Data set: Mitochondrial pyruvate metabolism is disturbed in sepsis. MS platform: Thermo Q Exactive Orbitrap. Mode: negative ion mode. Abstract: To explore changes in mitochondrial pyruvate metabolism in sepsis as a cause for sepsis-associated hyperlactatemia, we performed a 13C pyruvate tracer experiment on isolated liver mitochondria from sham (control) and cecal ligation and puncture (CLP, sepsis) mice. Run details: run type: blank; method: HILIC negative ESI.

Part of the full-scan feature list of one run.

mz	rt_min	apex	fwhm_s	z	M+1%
425.301	28.47	1.3e7	14	1	25
270.207	28.47	7.5e6	25	1	16
429.333	28.47	1.9e6	25	-	-
404.279	28.47	1.3e6	22	-	-
276.159	28.47	1.3e6	29	-	-
447.286	28.47	1.3e6	121	-	-
283.136	28.47	1.2e6	10	-	-
407.290	28.48	8.1e6	15	1	26
172.134	28.48	3.5e6	14	-	-
441.369	28.48	2.8e6	13	-	-
467.312	28.48	2.7e6	26	-	-
532.376	28.48	1.3e6	11	-	-
488.349	28.48	1.2e6	13	-	-
372.293	28.49	1.3e6	15	-	-
354.282	28.50	1.1e6	46	-	-
128.108	28.51	8.0e6	14	-	-
222.149	28.51	4.9e6	14	-	-
292.191	28.51	3.7e6	17	-	-
479.385	28.51	3.0e6	15	-	-
379.295	28.51	2.2e6	17	-	-
268.155	28.51	1.8e6	14	-	-
461.301	28.51	1.6e6	102	-	-
326.221	28.51	1.6e6	4	-	-
392.279	28.51	1.5e6	16	-	-
426.321	28.51	1.5e6	16	-	-
115.076	28.51	1.2e6	65	-	-
87.009	28.52	7.6e6	107	-	-
123.082	28.52	3.2e6	13	-	-
117.056	28.52	2.8e6	16	-	-
300.253	28.52	1.5e6	95	-	-
207.139	28.52	1.3e6	14	-	-
579.438	28.52	1.3e6	8	-	-
169.087	28.53	1.3e6	18	-	-
315.252	28.54	1.2e6	39	-	-
313.220	28.55	1.3e6	18	-	-
392.363	28.56	3.2e6	11	1	29
272.222	28.56	2.6e6	13	-	-
326.222	28.56	2.0e6	6	-	-
335.240	28.56	1.5e6	18	-	-
304.227	28.56	1.2e6	12	-	-
401.280	28.56	1.2e6	52	-	-
349.284	28.57	3.3e6	19	-	-
355.295	28.57	2.9e6	17	-	-
288.217	28.57	2.9e6	12	-	-
326.242	28.57	2.4e6	7	-	-
241.180	28.57	1.6e6	15	-	-
326.241	28.57	1.5e6	7	-	-
406.259	28.57	1.2e6	25	-	-
452.385	28.58	2.4e6	11	-	-
394.278	28.58	2.4e6	12	-	-
441.405	28.58	1.6e6	13	-	-
420.238	28.58	1.3e6	15	-	-
438.285	28.58	1.2e6	80	-	-
453.296	28.59	2.9e6	101	-	-
387.240	28.59	1.5e6	37	-	-
415.316	28.60	4.6e6	35	1	22
267.179	28.60	1.4e6	61	-	-
233.154	28.60	2.1e7	12	1	15
393.274	28.60	9.6e6	13	-	-
423.322	28.60	5.3e6	42	1	28
451.317	28.60	4.0e6	30	1	28
113.024	28.60	2.6e6	7	-	-
316.194	28.60	1.8e6	18	-	-
175.097	28.60	1.4e6	50	-	-
213.161	28.60	1.4e6	11	-	-
299.209	28.60	1.2e6	13	-	-
302.232	28.61	1.3e7	11	1	17
311.221	28.61	1.3e7	10	1	19
363.263	28.61	6.8e6	12	1	23
423.285	28.61	6.5e6	12	1	31
302.188	28.61	3.1e6	13	-	-
362.195	28.61	2.8e6	11	-	-
330.206	28.61	1.8e6	10	-	-
399.293	28.61	1.2e6	44	-	-
382.258	28.62	4.4e6	39	1	20
352.211	28.62	4.0e6	10	1	23
435.322	28.62	2.6e6	13	-	-
129.092	28.62	1.6e6	14	-	-
417.311	28.62	1.5e6	12	-	-
533.432	28.62	1.4e6	11	-	-
346.200	28.63	1.4e7	13	1	20
279.195	28.63	1.2e7	10	1	19
399.241	28.63	3.4e6	10	-	-
418.259	28.63	1.2e6	24	-	-
335.221	28.63	1.2e6	7	-	-
411.285	28.64	1.2e7	58	1	25
322.237	28.64	4.4e6	23	-	-
465.297	28.64	2.6e6	57	-	-
299.221	28.64	1.6e6	15	-	-
378.263	28.64	1.6e6	19	-	-
370.278	28.65	3.4e6	19	-	-
309.253	28.65	3.0e6	17	-	-
328.190	28.65	1.5e6	11	-	-
495.307	28.65	1.5e6	61	-	-
113.024	28.66	2.0e6	2	-	-
453.288	28.66	1.2e6	10	-	-
350.232	28.67	1.1e7	15	1	23
477.333	28.67	1.0e7	13	1	26
298.237	28.67	2.2e6	19	-	-
493.364	28.67	1.8e6	25	-	-
494.396	28.67	1.3e6	11	-	-
406.222	28.68	1.4e6	13	-	-
96.959	28.69	2.5e6	3	-	-
79.957	28.69	1.5e6	3	-	-
354.263	28.71	8.4e6	34	1	20
629.420	28.71	4.0e6	8	1	39
401.301	28.71	2.7e6	18	-	-
113.024	28.71	2.4e6	5	-	-
578.491	28.71	1.7e6	41	-	-
742.540	28.71	1.6e6	9	-	-
265.132	28.71	1.5e6	6	-	-
278.211	28.71	1.4e6	17	-	-
455.384	28.71	1.1e6	25	-	-
265.139	28.72	6.5e6	4	-	-
265.137	28.72	3.1e6	3	-	-
398.290	28.74	4.7e6	51	-	-
683.467	28.74	2.0e6	7	-	-
335.209	28.75	2.0e6	14	-	-
495.355	28.75	2.0e6	12	-	-
553.285	28.75	1.4e6	10	-	-
265.154	28.77	5.9e6	11	-	-
295.238	28.77	2.2e6	15	-	-
299.233	28.78	1.2e7	19	-	-
268.146	28.78	6.5e6	11	-	-
96.960	28.78	5.0e6	11	-	-
368.327	28.78	3.3e6	14	1	23
113.024	28.78	2.4e6	7	-	-
347.149	28.78	2.3e6	11	-	-
265.134	28.78	1.5e6	14	-	-
429.296	28.79	6.1e6	21	1	23
444.307	28.79	5.3e6	19	1	21
79.957	28.80	3.1e6	9	-	-
300.236	28.80	2.1e6	18	-	-
95.952	28.80	1.3e6	11	-	-
621.452	28.80	1.2e6	10	-	-
356.262	28.80	1.1e6	23	-	-
96.960	28.81	5.3e6	10	-	-
667.286	28.81	4.4e6	11	1	41
384.285	28.81	2.5e6	21	-	-
732.511	28.81	2.3e6	8	1	44
619.436	28.81	2.0e6	11	1	40
597.423	28.81	1.7e6	12	-	-
618.404	28.81	1.6e6	7	-	-
702.472	28.81	1.5e6	9	-	-
565.389	28.81	1.4e6	9	-	-
429.324	28.83	3.2e6	17	-	-
397.278	28.84	1.6e6	24	-	-
353.251	28.85	3.0e6	17	-	-
408.274	28.85	2.2e6	22	-	-
436.317	28.86	8.3e6	14	1	27
197.154	28.86	6.7e6	31	1	15
457.327	28.86	3.3e6	13	1	30
399.285	28.87	1.3e7	14	1	24
439.353	28.87	3.3e6	19	-	-
419.254	28.87	2.7e6	16	-	-
427.353	28.87	1.2e6	21	-	-
395.327	28.87	1.1e6	15	-	-
358.277	28.88	1.8e6	14	-	-
370.258	28.89	7.4e6	15	-	-
333.253	28.89	1.3e6	70	-	-
510.464	28.89	1.2e6	15	-	-
352.247	28.90	1.4e7	19	-	-
262.180	28.90	5.6e6	13	1	16
357.274	28.91	8.6e6	14	-	-
254.248	28.92	2.7e6	12	-	-
480.344	28.92	2.7e6	14	-	-
420.274	28.92	1.2e6	88	-	-
273.136	28.93	2.1e6	13	-	-
272.128	28.93	1.5e6	13	-	-
372.274	28.93	1.4e6	21	-	-
334.201	28.93	1.4e6	21	-	-
247.170	28.94	2.5e6	17	-	-
371.262	28.94	1.5e6	13	-	-
383.326	28.94	1.4e6	14	-	-
361.211	28.95	2.5e6	11	-	-
277.180	28.95	2.1e6	18	-	-
470.396	28.95	1.8e6	15	-	-
241.155	28.95	1.6e6	19	-	-
336.300	28.95	1.3e6	13	-	-
384.274	28.96	4.0e6	30	-	-
298.201	28.96	4.0e6	13	-	-
311.269	28.96	3.1e6	30	1	26
321.217	28.97	1.2e6	17	-	-
505.328	28.98	1.4e6	129	-	-
497.323	29.00	2.5e6	16	-	-
459.286	29.00	1.6e6	14	-	-
206.155	29.01	2.0e6	18	-	-
271.227	29.02	1.8e7	15	1	17
295.227	29.04	1.1e7	17	1	18
400.306	29.04	2.5e6	29	-	-
415.259	29.04	1.3e6	21	-	-
343.295	29.05	3.0e6	15	-	-
362.232	29.05	1.7e6	22	-	-
364.258	29.05	1.4e6	13	-	-
417.275	29.06	1.9e6	83	-	-
327.264	29.06	1.1e6	13	-	-
477.297	29.07	2.0e6	21	-	-
265.228	29.07	1.5e6	13	-	-
364.247	29.07	1.5e6	38	-	-
243.196	29.07	1.4e6	15	-	-
